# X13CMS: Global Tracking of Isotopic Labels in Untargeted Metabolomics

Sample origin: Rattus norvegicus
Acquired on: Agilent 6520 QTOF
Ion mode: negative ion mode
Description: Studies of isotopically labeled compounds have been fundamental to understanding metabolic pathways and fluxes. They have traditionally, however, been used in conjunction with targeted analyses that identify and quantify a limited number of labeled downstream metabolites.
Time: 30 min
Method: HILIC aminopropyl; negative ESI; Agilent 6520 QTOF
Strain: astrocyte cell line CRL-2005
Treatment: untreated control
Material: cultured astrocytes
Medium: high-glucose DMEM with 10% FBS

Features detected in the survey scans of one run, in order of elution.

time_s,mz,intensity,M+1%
117,447.135,2.8e3,-
117,752.384,2.4e3,-
117,732.277,2.3e3,-
117,745.490,2.2e3,-
118,343.147,8.2e3,32
118,132.997,3.0e3,-
118,353.139,2.6e3,-
118,237.131,2.5e3,-
118,43.020,2.1e3,-
119,343.143,8.1e3,33
119,762.406,4.2e3,-
119,74.993,3.6e3,-
119,276.094,3.3e3,-
120,487.299,8.2e3,-
120,98.024,7.5e3,-
120,462.293,5.1e3,49
120,116.071,4.0e3,-
120,504.295,3.5e3,-
120,195.037,3.3e3,-
120,782.378,2.7e3,-
120,249.036,2.6e3,-
120,374.214,2.5e3,-
120,653.300,2.3e3,-
121,562.953,4.7e3,-
121,338.240,4.1e3,-
121,220.063,3.8e3,-
121,283.122,3.6e3,-
121,401.235,3.4e3,-
121,155.946,2.5e3,-
122,277.118,4.8e3,-
122,465.308,3.0e3,-
122,261.131,2.6e3,-
122,534.298,2.2e3,-
123,232.923,4.1e3,-
123,120.019,3.8e3,-
123,136.936,3.2e3,-
123,488.299,3.1e3,-
123,205.054,3.0e3,-
123,466.300,2.6e3,-
123,130.992,2.5e3,-
123,202.054,2.3e3,-
124,502.286,1.0e4,-
124,436.277,9.4e3,-
124,793.529,4.7e3,-
124,196.994,4.3e3,-
124,351.096,3.9e3,-
124,250.074,3.2e3,-
124,75.962,3.2e3,-
124,628.326,2.6e3,-
124,736.387,2.5e3,68
124,288.074,2.5e3,-
125,404.149,3.3e3,-
125,225.074,3.1e3,-
125,300.111,2.4e3,-
125,262.074,2.3e3,-
125,350.112,2.1e3,-
125,150.060,2.1e3,-
126,235.116,5.3e3,-
126,289.117,4.7e3,-
126,735.397,2.8e3,-
126,466.294,2.4e3,-
126,156.946,2.2e3,-
127,253.019,6.1e3,-
127,512.957,2.5e3,-
127,366.155,2.4e3,-
127,125.031,2.3e3,-
128,862.437,8.3e3,60
128,171.131,4.6e3,-
128,349.109,2.7e3,-
128,223.055,2.6e3,-
129,193.102,8.7e3,-
129,502.145,4.5e3,40
129,114.055,3.8e3,-
129,76.040,2.4e3,-
129,147.030,4.1e3,-
129,192.069,3.1e3,-
129,353.138,2.9e3,-
129,763.542,2.2e3,-
130,265.127,3.5e3,-
130,349.115,2.1e3,-
131,417.070,3.5e3,-
131,78.035,2.9e3,-
131,247.114,2.6e3,-
131,365.128,2.5e3,-
132,150.004,5.3e3,-
132,171.136,4.4e3,-
132,498.259,3.3e3,-
132,334.140,3.3e3,-
133,736.392,2.8e3,49
133,181.061,2.3e3,-
134,321.207,6.5e3,-
134,374.142,3.2e3,-
134,131.037,3.0e3,-
134,715.598,2.2e3,-
134,489.279,2.2e3,-
135,171.100,2.5e3,-
135,235.174,2.5e3,-
136,234.078,6.4e3,-
136,217.035,3.4e3,-
136,299.118,3.0e3,-
